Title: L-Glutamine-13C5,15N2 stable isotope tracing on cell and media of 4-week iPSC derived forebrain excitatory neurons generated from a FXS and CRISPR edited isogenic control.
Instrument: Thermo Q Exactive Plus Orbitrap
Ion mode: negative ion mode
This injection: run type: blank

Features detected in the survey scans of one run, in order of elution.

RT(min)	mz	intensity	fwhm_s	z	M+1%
5.89	138.019	5.9e4	11	-	-
5.89	564.246	2.2e5	18	-	-
5.91	137.035	3.2e5	16	-	-
5.91	245.093	2.3e5	11	-	-
5.91	193.035	2.1e5	17	-	-
5.91	321.146	1.2e5	10	-	-
5.91	353.068	9.6e4	13	-	-
5.91	116.034	9.0e4	46	-	-
5.91	354.060	7.3e4	13	-	-
5.91	165.076	6.7e4	6	-	-
5.91	164.115	6.5e4	94	-	-
5.91	120.019	6.1e4	9	-	-
5.91	135.019	5.8e4	16	-	-
5.91	279.122	5.8e4	4	-	-
5.92	644.268	9.7e4	10	1	34
5.92	466.174	7.4e4	16	-	-
5.94	341.120	5.8e5	16	-	-
5.94	136.051	3.3e5	13	-	-
5.94	216.124	1.5e5	16	-	-
5.94	180.102	1.5e5	17	-	-
5.94	93.044	1.4e5	14	-	-
5.94	216.089	1.0e5	14	-	-
5.94	210.078	9.4e4	14	-	-
5.94	170.081	7.9e4	95	-	-
5.94	135.030	6.6e4	6	-	-
5.94	211.073	6.4e4	7	-	-
5.94	402.108	1.5e5	17	-	-
5.96	138.091	3.3e5	13	-	-
5.96	96.081	2.8e5	14	-	-
5.96	198.113	1.0e5	14	-	-
5.96	156.102	1.0e5	16	-	-
5.96	539.209	8.6e4	13	-	-
5.96	460.076	8.6e4	15	1	24
5.99	280.129	2.7e5	13	-	-
5.99	126.091	1.2e5	16	-	-
5.99	249.055	8.8e4	12	-	-
5.99	440.141	7.1e4	9	-	-
6.01	538.206	3.7e5	14	-	-
6.01	300.107	2.7e5	15	-	-
6.01	278.141	1.0e5	13	-	-
6.01	342.124	6.2e4	16	-	-
6.01	278.137	6.1e4	13	-	-
6.01	579.239	1.8e5	10	1	29
6.03	161.008	2.5e5	12	-	-
6.03	99.007	1.8e5	17	-	-
6.06	452.090	1.8e5	11	-	-
6.06	182.056	1.6e5	16	-	-
6.06	180.063	7.3e4	10	-	-
6.08	79.956	1.1e5	16	-	-
6.08	262.067	7.1e4	12	-	-
6.09	489.035	1.2e5	25	-	-
6.11	411.057	5.2e5	24	1	16
6.11	299.079	4.2e5	20	1	19
6.11	131.035	2.8e5	4	-	-
6.11	80.010	7.9e4	58	-	-
6.13	299.066	1.3e5	22	1	4
6.13	157.025	7.9e4	13	-	-
6.13	192.981	6.8e4	14	-	-
6.15	127.075	6.7e4	26	-	-
6.18	136.051	3.3e5	13	-	-
6.18	135.030	7.5e4	10	-	-
6.18	132.019	6.5e4	13	-	-
6.20	131.035	6.1e5	6	-	-
6.20	116.927	1.3e5	68	-	-
6.20	74.992	7.9e4	30	-	-
6.23	129.018	5.9e5	14	-	-
6.23	365.038	6.1e4	19	-	-
6.23	122.967	6.0e4	22	-	-
6.25	191.019	5.0e5	14	1	7
6.25	162.959	1.6e5	29	-	-
6.25	228.932	6.3e4	26	-	-
6.27	194.083	1.7e5	13	-	-
6.32	239.071	2.1e5	23	-	-
6.35	352.065	2.4e5	13	1	17
6.35	79.956	1.4e5	7	-	-
6.35	100.984	1.4e5	55	-	-
6.35	174.954	1.2e5	32	-	-
6.35	116.030	1.0e5	6	-	-
6.35	194.905	8.7e4	30	-	-
6.35	141.066	8.3e4	56	-	-
6.35	177.041	6.4e4	17	-	-
6.35	126.019	6.2e4	29	-	-
6.35	376.153	6.2e4	16	1	11
6.37	208.934	1.1e5	22	-	-
6.37	155.946	7.8e4	30	-	-
6.37	174.061	7.5e4	13	-	-
6.37	258.921	7.1e4	51	-	-
6.38	255.133	2.9e5	13	1	14
6.39	121.087	2.2e5	13	-	-
6.39	173.957	1.9e5	30	-	-
6.39	118.075	1.7e5	13	-	-
6.39	124.970	1.7e5	71	-	-
6.39	290.037	1.1e5	16	-	-
6.39	156.065	8.5e4	42	-	-
6.39	115.050	7.9e4	53	-	-
6.39	262.029	6.7e4	11	-	-
6.39	206.046	6.4e4	29	-	-
6.42	90.008	5.9e5	13	-	-
6.42	162.066	5.6e5	10	-	-
6.42	172.062	4.9e5	10	-	-
6.42	121.040	4.8e5	35	-	-
6.42	124.050	4.8e5	24	-	-
6.42	189.077	4.6e5	13	-	-
6.42	198.078	4.5e5	11	-	-
6.42	144.056	4.3e5	13	-	-
6.42	202.073	3.9e5	10	-	-
6.42	173.046	3.9e5	10	-	-
6.42	187.062	3.9e5	7	-	-
6.42	213.089	3.8e5	6	-	-
6.42	146.071	3.8e5	16	-	-
6.42	173.082	3.8e5	11	-	-
6.42	160.051	3.8e5	10	-	-
6.42	177.077	3.7e5	11	-	-
6.42	93.008	3.7e5	11	-	-
6.42	133.040	3.6e5	6	-	-
6.42	119.024	3.6e5	7	-	-
6.42	149.046	3.5e5	13	-	-
6.42	146.035	3.3e5	14	-	-
6.42	210.078	3.1e5	11	-	-
6.42	138.066	3.0e5	20	-	-
6.42	216.089	3.0e5	13	-	-
6.42	225.089	3.0e5	3	-	-
6.42	135.055	2.9e5	19	-	-
6.42	184.062	2.8e5	7	-	-
6.42	190.073	2.8e5	13	-	-
6.42	164.046	2.7e5	10	-	-
6.42	112.050	2.7e5	105	-	-
6.42	158.046	2.6e5	7	-	-
6.42	200.093	2.6e5	7	-	-
6.42	201.078	2.6e5	13	-	-
6.42	214.073	2.5e5	10	-	-
6.42	235.121	2.5e5	85	1	14
6.42	119.060	2.5e5	9	-	-
6.42	228.089	2.4e5	3	-	-
6.42	96.055	2.3e5	19	-	-
6.42	204.089	2.3e5	37	-	-
6.42	174.066	2.3e5	7	-	-
6.42	150.030	2.2e5	11	-	-
6.42	152.046	2.2e5	11	-	-
6.42	185.082	2.2e5	16	-	-
6.42	191.056	2.2e5	11	-	-
6.42	183.067	2.2e5	13	-	-
6.42	212.094	2.1e5	10	-	-
6.42	156.056	2.1e5	9	-	-
6.42	89.013	2.0e5	9	-	-
6.42	203.093	1.9e5	9	-	-
6.42	134.071	1.9e5	30	-	-
6.42	123.019	1.9e5	13	-	-
6.42	188.057	1.8e5	13	-	-
6.42	151.050	1.8e5	11	-	-
6.42	165.077	1.8e5	16	-	-
6.42	161.082	1.8e5	13	-	-
6.42	164.082	1.8e5	19	-	-
6.42	166.061	1.7e5	19	-	-
6.42	142.040	1.7e5	6	-	-
6.42	205.072	1.7e5	11	-	-
6.42	169.051	1.7e5	9	-	-
6.42	158.071	1.7e5	10	-	-
6.42	135.030	1.7e5	9	-	-
6.42	178.061	1.6e5	20	-	-
6.42	191.093	1.6e5	13	-	-
6.42	138.030	1.6e5	16	-	-
6.42	155.035	1.6e5	10	-	-
6.42	135.067	1.6e5	13	-	-
6.42	147.030	1.6e5	9	-	-
6.42	159.030	1.6e5	11	-	-
6.42	162.078	1.5e5	14	-	-
6.42	230.104	1.5e5	3	-	-
6.42	200.057	1.5e5	11	-	-
6.42	120.019	1.5e5	13	-	-
6.42	199.062	1.5e5	9	-	-
6.42	176.082	1.5e5	10	-	-
6.42	158.035	1.5e5	9	-	-
6.42	243.100	1.5e5	3	-	-
6.42	241.084	1.5e5	3	-	-
6.42	211.073	1.4e5	9	-	-
6.42	174.078	1.4e5	14	-	-
6.42	224.094	1.4e5	3	-	-
6.42	218.067	1.4e5	23	-	-
6.42	199.073	1.3e5	9	-	-
6.42	96.008	1.3e5	33	-	-
6.42	213.078	1.3e5	6	-	-
6.42	255.100	1.3e5	3	-	-
6.42	226.073	1.3e5	3	-	-
6.42	193.072	1.3e5	58	-	-
6.42	135.019	1.3e5	13	-	-
6.42	239.105	1.2e5	3	-	-
6.42	203.057	1.2e5	9	-	-
6.42	122.071	1.2e5	10	-	-
6.42	229.084	1.2e5	3	-	-
6.42	185.046	1.1e5	10	-	-
6.42	215.093	1.1e5	11	-	-
6.42	162.030	1.1e5	10	-	-
6.42	212.057	1.1e5	6	-	-
6.42	242.104	1.1e5	11	-	-
6.42	187.097	1.1e5	26	-	-
6.42	223.073	1.1e5	3	-	-
6.42	257.116	1.1e5	4	-	-
6.42	253.085	1.0e5	4	-	-
6.42	176.056	1.0e5	26	-	-
